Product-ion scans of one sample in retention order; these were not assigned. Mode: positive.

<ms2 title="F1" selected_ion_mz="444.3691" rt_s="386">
<peak_list>
  <peak mz="307.2634" int="100.0"/>
  <peak mz="444.3686" int="38.2"/>
  <peak mz="308.2664" int="19.0"/>
  <peak mz="99.0443" int="17.5"/>
  <peak mz="325.2740" int="15.8"/>
  <peak mz="245.2279" int="12.2"/>
  <peak mz="263.2371" int="10.9"/>
  <peak mz="147.1185" int="8.0"/>
  <peak mz="95.0856" int="7.4"/>
  <peak mz="133.1019" int="6.0"/>
  <peak mz="109.1003" int="5.7"/>
  <peak mz="119.0868" int="4.3"/>
  <peak mz="121.1028" int="4.2"/>
</peak_list>
</ms2>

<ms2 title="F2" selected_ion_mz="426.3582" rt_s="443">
<peak_list>
  <peak mz="307.2638" int="100.0"/>
  <peak mz="308.2662" int="21.9"/>
  <peak mz="426.3578" int="16.2"/>
  <peak mz="109.1013" int="5.6"/>
  <peak mz="95.0855" int="4.5"/>
</peak_list>
</ms2>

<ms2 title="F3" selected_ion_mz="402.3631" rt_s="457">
<peak_list>
  <peak mz="283.2673" int="100.0"/>
  <peak mz="284.2685" int="63.6"/>
  <peak mz="402.3599" int="22.1"/>
  <peak mz="283.8170" int="5.2"/>
  <peak mz="285.2708" int="4.9"/>
</peak_list>
</ms2>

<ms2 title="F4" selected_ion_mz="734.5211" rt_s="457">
<peak_list>
  <peak mz="402.3585" int="100.0"/>
  <peak mz="283.2633" int="64.1"/>
  <peak mz="403.3613" int="23.2"/>
  <peak mz="284.2666" int="13.7"/>
  <peak mz="404.3617" int="5.2"/>
</peak_list>
</ms2>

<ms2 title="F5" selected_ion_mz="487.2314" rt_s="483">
<peak_list>
  <peak mz="487.2305" int="100.0"/>
  <peak mz="419.1756" int="13.0"/>
  <peak mz="142.9384" int="12.1"/>
  <peak mz="367.2811" int="7.3"/>
  <peak mz="407.2750" int="6.9"/>
  <peak mz="485.2891" int="6.1"/>
  <peak mz="437.1887" int="5.9"/>
</peak_list>
</ms2>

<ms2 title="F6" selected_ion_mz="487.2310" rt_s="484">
<peak_list>
  <peak mz="487.2308" int="100.0"/>
  <peak mz="142.9389" int="12.0"/>
  <peak mz="367.2823" int="7.3"/>
  <peak mz="407.2719" int="5.5"/>
  <peak mz="419.1779" int="5.1"/>
  <peak mz="383.2713" int="3.3"/>
  <peak mz="365.1435" int="3.0"/>
  <peak mz="368.2835" int="3.0"/>
  <peak mz="383.1539" int="2.6"/>
  <peak mz="485.2905" int="2.5"/>
  <peak mz="437.1842" int="2.2"/>
</peak_list>
</ms2>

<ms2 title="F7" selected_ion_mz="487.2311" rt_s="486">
<peak_list>
  <peak mz="487.2308" int="100.0"/>
  <peak mz="142.9383" int="16.3"/>
  <peak mz="419.1765" int="7.6"/>
  <peak mz="367.2784" int="5.8"/>
  <peak mz="383.1519" int="5.4"/>
  <peak mz="437.1809" int="4.5"/>
  <peak mz="365.1450" int="4.1"/>
  <peak mz="401.1660" int="3.9"/>
  <peak mz="310.3134" int="3.6"/>
  <peak mz="177.1146" int="3.4"/>
</peak_list>
</ms2>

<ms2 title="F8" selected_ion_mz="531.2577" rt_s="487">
<peak_list>
  <peak mz="531.2567" int="100.0"/>
  <peak mz="411.3076" int="9.8"/>
  <peak mz="142.9389" int="5.6"/>
  <peak mz="452.3145" int="3.4"/>
</peak_list>
</ms2>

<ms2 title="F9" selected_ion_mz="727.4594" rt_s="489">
<peak_list>
  <peak mz="727.4586" int="100.0"/>
</peak_list>
</ms2>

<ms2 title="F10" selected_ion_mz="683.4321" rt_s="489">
<peak_list>
  <peak mz="683.4325" int="100.0"/>
  <peak mz="371.1617" int="2.8"/>
</peak_list>
</ms2>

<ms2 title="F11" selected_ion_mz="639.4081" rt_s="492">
<peak_list>
  <peak mz="639.4077" int="100.0"/>
</peak_list>
</ms2>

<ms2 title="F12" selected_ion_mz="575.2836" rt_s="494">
<peak_list>
  <peak mz="575.2847" int="100.0"/>
  <peak mz="283.2634" int="12.5"/>
  <peak mz="455.3337" int="10.8"/>
  <peak mz="215.1286" int="10.1"/>
  <peak mz="284.2670" int="5.4"/>
  <peak mz="495.3326" int="5.0"/>
  <peak mz="456.3367" int="4.0"/>
  <peak mz="247.2057" int="3.9"/>
  <peak mz="291.2341" int="3.1"/>
  <peak mz="133.0861" int="2.6"/>
  <peak mz="216.1301" int="2.4"/>
</peak_list>
</ms2>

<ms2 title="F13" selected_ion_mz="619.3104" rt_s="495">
<peak_list>
  <peak mz="619.3098" int="100.0"/>
  <peak mz="319.2252" int="17.3"/>
  <peak mz="499.3584" int="10.4"/>
  <peak mz="320.2271" int="9.9"/>
  <peak mz="500.3651" int="2.5"/>
  <peak mz="321.2262" int="2.1"/>
  <peak mz="539.3514" int="1.5"/>
  <peak mz="239.0854" int="1.1"/>
  <peak mz="323.2566" int="1.0"/>
</peak_list>
</ms2>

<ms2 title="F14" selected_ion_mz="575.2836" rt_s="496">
<peak_list>
  <peak mz="575.2831" int="100.0"/>
  <peak mz="455.3333" int="11.5"/>
  <peak mz="177.1101" int="5.8"/>
  <peak mz="495.3289" int="4.1"/>
  <peak mz="283.2619" int="3.9"/>
  <peak mz="215.1290" int="3.8"/>
  <peak mz="573.3961" int="3.0"/>
</peak_list>
</ms2>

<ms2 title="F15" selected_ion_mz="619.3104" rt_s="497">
<peak_list>
  <peak mz="619.3095" int="100.0"/>
  <peak mz="319.2244" int="18.6"/>
  <peak mz="499.3595" int="9.7"/>
  <peak mz="320.2281" int="7.0"/>
  <peak mz="500.3665" int="3.4"/>
  <peak mz="321.2332" int="1.9"/>
  <peak mz="133.0824" int="1.6"/>
  <peak mz="323.2557" int="1.5"/>
  <peak mz="539.3513" int="1.3"/>
  <peak mz="265.0967" int="1.2"/>
</peak_list>
</ms2>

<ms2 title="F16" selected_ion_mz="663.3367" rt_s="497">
<peak_list>
  <peak mz="663.3353" int="100.0"/>
  <peak mz="543.3869" int="3.6"/>
  <peak mz="563.3951" int="1.6"/>
  <peak mz="562.4076" int="1.4"/>
  <peak mz="544.3896" int="1.4"/>
  <peak mz="561.3921" int="0.9"/>
</peak_list>
</ms2>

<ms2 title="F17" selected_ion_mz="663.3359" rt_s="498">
<peak_list>
  <peak mz="663.3362" int="100.0"/>
  <peak mz="543.3895" int="5.4"/>
  <peak mz="544.3918" int="1.8"/>
  <peak mz="562.4003" int="1.2"/>
  <peak mz="563.4014" int="1.0"/>
</peak_list>
</ms2>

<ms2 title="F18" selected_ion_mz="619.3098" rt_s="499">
<peak_list>
  <peak mz="619.3092" int="100.0"/>
  <peak mz="319.2238" int="7.2"/>
  <peak mz="540.0073" int="5.1"/>
  <peak mz="499.3584" int="4.8"/>
</peak_list>
</ms2>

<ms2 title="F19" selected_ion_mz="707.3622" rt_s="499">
<peak_list>
  <peak mz="707.3622" int="100.0"/>
  <peak mz="605.4198" int="2.9"/>
  <peak mz="606.4315" int="2.3"/>
  <peak mz="607.4286" int="2.2"/>
  <peak mz="587.4144" int="2.2"/>
  <peak mz="608.4277" int="1.1"/>
</peak_list>
</ms2>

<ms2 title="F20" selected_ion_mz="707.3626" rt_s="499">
<peak_list>
  <peak mz="707.3616" int="100.0"/>
  <peak mz="587.4131" int="4.3"/>
  <peak mz="605.4171" int="2.3"/>
  <peak mz="606.4244" int="2.1"/>
  <peak mz="607.4313" int="2.0"/>
</peak_list>
</ms2>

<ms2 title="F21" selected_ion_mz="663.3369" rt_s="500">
<peak_list>
  <peak mz="663.3353" int="100.0"/>
  <peak mz="543.3810" int="4.2"/>
  <peak mz="544.3850" int="3.0"/>
</peak_list>
</ms2>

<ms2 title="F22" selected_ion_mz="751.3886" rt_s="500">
<peak_list>
  <peak mz="751.3862" int="100.0"/>
  <peak mz="650.4537" int="3.6"/>
  <peak mz="651.4595" int="3.6"/>
  <peak mz="649.4451" int="2.9"/>
  <peak mz="631.4479" int="2.2"/>
</peak_list>
</ms2>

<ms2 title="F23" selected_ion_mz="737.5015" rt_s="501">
<peak_list>
  <peak mz="737.5013" int="100.0"/>
</peak_list>
</ms2>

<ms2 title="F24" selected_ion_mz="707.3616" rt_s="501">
<peak_list>
  <peak mz="707.3602" int="100.0"/>
  <peak mz="587.4113" int="3.4"/>
  <peak mz="606.4196" int="3.1"/>
  <peak mz="605.4211" int="2.4"/>
  <peak mz="607.4266" int="2.1"/>
</peak_list>
</ms2>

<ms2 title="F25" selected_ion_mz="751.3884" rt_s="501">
<peak_list>
  <peak mz="751.3882" int="100.0"/>
  <peak mz="650.4496" int="5.6"/>
  <peak mz="133.0835" int="4.6"/>
  <peak mz="649.4528" int="4.3"/>
  <peak mz="651.4581" int="3.4"/>
</peak_list>
</ms2>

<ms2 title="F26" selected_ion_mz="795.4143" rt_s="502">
<peak_list>
  <peak mz="795.4124" int="100.0"/>
  <peak mz="694.4732" int="12.1"/>
  <peak mz="695.4767" int="6.6"/>
</peak_list>
</ms2>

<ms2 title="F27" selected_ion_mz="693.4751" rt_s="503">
<peak_list>
  <peak mz="693.4745" int="100.0"/>
  <peak mz="371.1666" int="1.3"/>
</peak_list>
</ms2>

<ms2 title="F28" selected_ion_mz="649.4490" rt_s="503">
<peak_list>
  <peak mz="649.4485" int="100.0"/>
  <peak mz="323.2540" int="2.4"/>
  <peak mz="319.2238" int="1.2"/>
</peak_list>
</ms2>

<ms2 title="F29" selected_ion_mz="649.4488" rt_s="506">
<peak_list>
  <peak mz="649.4493" int="100.0"/>
</peak_list>
</ms2>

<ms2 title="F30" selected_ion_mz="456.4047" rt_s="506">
<peak_list>
  <peak mz="337.3103" int="100.0"/>
  <peak mz="338.3114" int="24.3"/>
  <peak mz="456.4031" int="16.4"/>
  <peak mz="111.0794" int="4.3"/>
</peak_list>
</ms2>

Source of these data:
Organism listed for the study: Homo sapiens
MS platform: maXis
Material: child mattress dust
Health: no asthma
Study: Mattress Dust
